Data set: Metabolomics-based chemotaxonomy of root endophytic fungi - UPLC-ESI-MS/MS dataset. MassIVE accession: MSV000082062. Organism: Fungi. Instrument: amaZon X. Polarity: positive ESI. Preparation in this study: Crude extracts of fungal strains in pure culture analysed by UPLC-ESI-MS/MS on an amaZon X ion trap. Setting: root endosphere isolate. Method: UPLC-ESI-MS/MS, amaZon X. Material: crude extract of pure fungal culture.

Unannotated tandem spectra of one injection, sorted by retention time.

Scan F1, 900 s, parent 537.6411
197.0918:12 213.0733:10 255.1093:100 256.1057:12 497.2261:6

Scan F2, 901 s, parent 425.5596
159.0222:28 184.0999:24 298.2803:22 315.0709:31 367.2834:39 379.3531:27 380.1323:27 380.3914:31 381.2598:26 391.2303:23 406.1656:22 407.2844:100 408.3662:27 409.3150:100

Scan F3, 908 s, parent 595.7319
255.1385:28 256.1442:4 271.0929:20 313.1522:100 314.1705:12

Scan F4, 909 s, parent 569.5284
255.1274:22 271.1237:17 312.3087:8 313.1626:100 314.1468:11 535.2851:7 553.3861:5

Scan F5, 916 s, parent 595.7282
255.1501:25 271.1127:20 313.1456:100 314.1985:17

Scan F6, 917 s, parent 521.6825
181.0673:6 193.1452:4 239.0697:60 264.1583:4 404.2981:4 411.1469:5 461.3189:100 462.3424:40 463.2584:10 475.3823:5 502.4099:6 503.2598:10 512.2415:6 512.8279:4

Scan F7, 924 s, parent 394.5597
134.0875:100 135.1357:8 173.0816:13 213.0876:7 251.1411:14 252.1176:7 267.1807:14 268.1460:59 269.1447:27 282.2210:7 322.2763:27 323.2553:37 335.1378:6 375.2512:11

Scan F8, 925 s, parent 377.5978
155.0242:9 183.1098:11 213.1902:9 227.1913:10 237.1498:10 251.1824:39 252.1254:14 253.1620:27 283.2202:12 293.1778:100 294.2419:20 297.1783:16 307.1856:16 335.2224:10

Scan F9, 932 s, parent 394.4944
134.0811:86 171.0443:15 173.0797:14 251.1646:19 267.1568:27 268.1544:100 269.1553:51 270.1720:15 311.1968:25 322.1966:27 323.2011:40 335.2207:22 336.2391:23 377.2617:24

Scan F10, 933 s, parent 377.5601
183.1526:20 195.1514:12 197.1017:9 209.0386:12 211.0531:9 213.1316:16 227.1262:11 251.1295:40 252.1485:10 253.1566:20 283.1513:21 293.2053:100 294.1728:23 307.1876:21

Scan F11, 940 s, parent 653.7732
271.1171:12 313.1854:34 314.2010:4 317.1381:5 329.1341:22 330.1217:5 371.2098:100 372.2002:17 373.1830:5

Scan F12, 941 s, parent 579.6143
237.1383:9 239.0786:6 297.1217:37 298.1097:5 461.3363:10 519.4136:100 520.4285:34 521.3354:7 534.2714:4 560.3160:8 561.4829:4

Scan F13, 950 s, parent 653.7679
271.1343:23 313.1629:40 317.1719:100 318.1675:13 329.0955:19 371.2430:100 372.2195:26 373.2210:49 374.2308:13 425.2753:12 552.3251:12 617.4329:24 619.3387:14 634.3839:18

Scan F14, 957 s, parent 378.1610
157.0879:23 159.1512:51 171.0993:44 197.1096:26 199.1622:33 225.1874:18 227.1059:21 251.1449:40 253.1386:96 293.1540:100 294.2631:28 295.1966:47 307.2152:20 309.2065:57

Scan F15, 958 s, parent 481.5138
325.1847:19 326.2161:6 355.1976:100 356.1681:25 453.2633:5

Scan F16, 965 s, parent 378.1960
145.0839:35 157.0704:65 159.0961:82 171.0522:57 197.1155:44 199.1348:34 239.1102:25 251.1541:72 252.1448:28 253.1361:100 293.2097:55 294.1799:25 295.2684:68 309.2130:75

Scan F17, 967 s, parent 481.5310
283.1191:8 325.1711:20 355.1761:100 356.1962:18 453.1837:7 465.2356:7

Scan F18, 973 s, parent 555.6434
461.3767:13 462.3309:6 519.3799:100 520.3873:29

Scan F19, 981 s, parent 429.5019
205.0826:13 216.2406:12 244.2220:12 288.0530:13 309.2242:74 310.2426:17 311.2730:100 312.3011:33 367.2481:15 368.1779:13 374.3895:15 392.3117:21 410.1433:24 411.3982:14

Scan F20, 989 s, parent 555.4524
255.2717:22 294.2094:18 311.1706:18 371.1957:27 399.4329:22 423.0739:34 473.3427:24 511.2062:52 512.2634:18 513.4406:24 519.3741:100 536.4586:30 537.1767:30 539.1736:24

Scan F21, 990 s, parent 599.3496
313.1637:100 314.1685:37 319.2430:34 349.1911:46 353.2098:36 371.2012:47 421.4592:39 537.2803:35 545.3301:44 555.3264:98 566.4889:54 581.1515:51 589.8215:58 597.5388:37

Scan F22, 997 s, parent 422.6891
134.0736:39 148.1121:14 195.0865:4 296.2375:9 322.2285:8 323.2277:5 336.2428:100 337.2289:37 338.2440:5 350.2579:8 351.2662:7

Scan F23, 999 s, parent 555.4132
298.2529:81 314.2130:40 327.2272:45 371.1884:100 372.1685:40 435.2405:41 507.8051:41 511.2841:73 512.2316:68 519.3302:41 536.4014:62 537.2045:47 538.5663:53 539.3644:63

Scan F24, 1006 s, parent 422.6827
134.0674:17 148.1064:12 296.2809:5 322.2329:8 336.2355:100 337.2401:36 350.2706:11 351.2544:7

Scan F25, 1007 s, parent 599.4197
314.7120:13 315.1917:100 316.1667:21 415.2016:22 418.3210:29 436.3359:39 511.1987:13 555.2838:44 563.3889:35 565.5058:16 580.2061:18 580.3953:23 581.2003:49 582.1806:12

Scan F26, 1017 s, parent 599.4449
315.1582:35 415.1839:41 490.6781:23 493.2404:20 507.3554:36 533.3424:24 543.3669:37 555.2480:36 556.2402:19 565.4210:100 577.2411:25 580.5294:21 581.2416:18 582.2351:25

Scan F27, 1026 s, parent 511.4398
283.1680:100 284.1320:37 289.3352:26 311.2825:33 327.1330:71 328.0218:26 430.2718:25 466.2965:28 467.1840:63 490.1780:26 493.2810:26 494.1907:26 494.5125:72 495.3468:31

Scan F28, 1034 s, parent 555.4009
305.1320:18 311.3306:16 371.1730:28 473.6780:14 483.3737:14 510.2755:22 511.1178:32 529.1157:16 532.9282:16 536.2882:17 537.4689:12 538.4537:100 538.9200:32 539.5206:17

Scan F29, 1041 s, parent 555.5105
185.9905:19 327.1541:13 371.0264:47 377.1595:18 509.3133:15 511.2926:33 520.4965:15 521.2410:17 521.4274:12 524.3656:12 536.2991:17 536.5363:21 538.5101:100 539.4519:36

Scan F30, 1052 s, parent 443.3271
208.1037:77 229.1157:61 261.0868:59 262.0533:54 270.2936:58 271.0844:83 285.0224:47 309.1922:84 311.2830:76 315.1508:60 325.2707:49 337.2172:100 371.1683:61 427.2700:71

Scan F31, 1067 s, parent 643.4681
216.0531:66 467.2019:73 486.5219:55 513.2407:76 576.3661:55 582.2677:70 597.3120:62 599.1241:90 600.1777:65 601.8030:74 603.6348:60 611.1169:82 621.1252:100 626.6374:66

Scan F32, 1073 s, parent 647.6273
235.0538:10 273.1329:6 291.0558:13 292.0699:4 329.1641:15 347.1677:15 385.2195:40 386.2474:9 403.2170:7 441.2884:100 442.2708:23 535.2443:5 591.3351:52 592.3096:17

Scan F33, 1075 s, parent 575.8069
259.3206:45 276.2108:59 319.2281:73 319.3632:36 506.1470:37 530.4941:44 533.1925:57 534.3567:40 535.9920:39 556.4600:88 557.4612:57 558.4288:100 559.5034:40 568.3656:47

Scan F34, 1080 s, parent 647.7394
235.0196:18 291.0750:12 329.2014:15 330.1466:6 347.1039:13 348.1860:9 385.1866:29 386.1971:10 441.2743:100 442.2503:22 535.2548:12 591.3442:46 592.3090:21 629.1679:5

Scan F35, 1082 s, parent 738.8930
236.1412:15 259.2635:10 276.2285:13 456.3558:100 457.3964:28 474.3529:51 475.3292:9 482.3932:44 483.3915:11 500.3435:9 558.5087:48 559.4847:12 560.5759:8 576.4629:14

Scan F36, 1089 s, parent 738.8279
236.1194:25 259.1674:11 276.3196:22 456.3599:100 457.3060:33 474.3578:48 482.3065:30 483.3963:19 500.3944:18 538.4576:9 558.4977:43 559.5020:18 560.4911:12 576.5267:8

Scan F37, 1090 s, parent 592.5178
342.0484:12 354.7149:7 362.1940:5 405.3659:6 418.2525:6 434.2319:6 553.9282:6 564.5201:6 573.5048:9 573.8699:6 574.3828:100 575.3455:28 576.3266:9 577.1423:7

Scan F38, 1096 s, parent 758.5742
365.3031:7 576.0563:6 576.5136:34 577.3989:14 595.3152:7 598.3969:6 673.4005:8 677.1836:9 686.0223:6 723.4922:6 738.4892:100 739.4326:38 739.6172:12 740.5590:17

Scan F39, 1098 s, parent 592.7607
203.0220:9 341.1703:10 342.1702:21 355.1790:13 362.2150:12 388.2823:11 437.1518:15 470.3798:10 512.3668:18 546.9373:17 550.0559:10 574.4069:84 575.3654:23 577.2150:100

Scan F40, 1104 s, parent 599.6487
437.2411:53 493.2545:66 527.4174:41 546.0223:43 552.9595:45 555.1365:100 560.1115:75 563.0577:58 572.9603:43 577.5468:41 579.6472:66 581.3876:83 582.2094:49 596.5020:50

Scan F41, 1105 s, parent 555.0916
393.2719:43 455.1971:100 456.2190:45 467.1781:38 482.2096:35 494.1380:36 499.5334:51 508.9758:40 524.2909:37 532.7246:43 534.5547:42 536.9886:37 537.5844:35 538.2094:37

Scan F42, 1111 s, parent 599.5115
410.1791:82 473.0269:70 481.9280:63 506.9299:82 537.6473:100 552.2434:86 570.2092:61 570.7720:78 573.2428:69 574.2421:74 578.6683:61 579.8032:69 580.9308:63 583.4653:64

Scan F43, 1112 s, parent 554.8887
330.7797:37 337.8656:37 361.8858:52 362.9001:58 415.2741:33 455.1523:100 480.3655:43 495.1643:55 516.3048:42 518.8038:42 529.9697:35 530.9656:81 537.1666:38 552.3557:38

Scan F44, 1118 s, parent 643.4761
384.0532:31 444.1166:31 475.2875:33 482.7729:38 537.3146:41 538.2667:28 542.4739:30 558.8977:32 564.3416:36 584.0062:56 595.7982:75 595.9624:32 599.2399:100 613.8973:30

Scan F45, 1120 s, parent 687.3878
207.0219:35 496.8487:71 509.3195:40 553.6469:53 587.7703:52 589.1133:32 595.8013:100 609.6893:38 620.3078:48 625.5072:39 640.3550:59 643.3266:52 646.9949:50 664.7095:34

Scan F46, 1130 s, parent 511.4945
336.3030:45 339.0529:41 395.9088:42 423.2873:44 459.5533:45 464.7354:48 467.0986:43 471.2569:45 487.2793:100 490.1548:54 492.4583:66 493.0175:76 493.5272:42 509.9915:44

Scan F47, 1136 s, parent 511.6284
222.9757:94 382.1475:83 435.2190:96 438.7977:82 445.2721:78 459.3971:99 467.1832:91 470.2413:93 475.4118:87 491.6592:92 503.3030:100 503.9595:72 504.8828:76 509.0407:70

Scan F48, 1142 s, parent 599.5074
329.1829:85 451.2717:22 493.2399:12 505.9385:84 528.7349:6 553.8648:12 554.1334:100 582.5537:46 587.8341:26

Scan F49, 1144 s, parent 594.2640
252.2092:20 309.1782:27 345.3982:24 507.4909:22 511.7727:18 520.8663:19 523.4908:29 549.1490:22 549.9593:13 573.1071:15 575.4595:59 576.9799:53 577.1893:100 578.2375:29

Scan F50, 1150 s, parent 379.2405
135.0791:15 145.0666:19 157.0611:15 159.1339:44 171.0717:60 185.1606:18 189.0947:15 211.1743:16 251.1838:22 253.1660:100 267.1314:16 295.2247:70 309.2632:54 310.1804:19

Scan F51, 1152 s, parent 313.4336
117.1081:29 123.0973:40 142.9279:100 149.0842:51 152.1505:50 176.8969:33 211.9297:64 237.1888:67 254.9594:48 257.1787:19 258.3027:37 283.9739:81 292.6785:21 295.8340:23

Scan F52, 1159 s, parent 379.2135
145.1057:20 157.0176:21 159.1063:82 160.0822:24 171.1381:49 195.0531:35 245.1796:26 253.1264:100 256.0719:21 267.2063:34 293.2230:26 295.1717:71 309.1593:49 334.1155:45

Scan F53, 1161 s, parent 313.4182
107.0519:14 109.0355:100 117.0607:52 118.9847:18 123.0837:31 125.1251:9 147.1776:28 166.0841:33 174.0213:37 242.0839:16 257.2982:6 267.9266:9 289.8030:18 296.9282:49
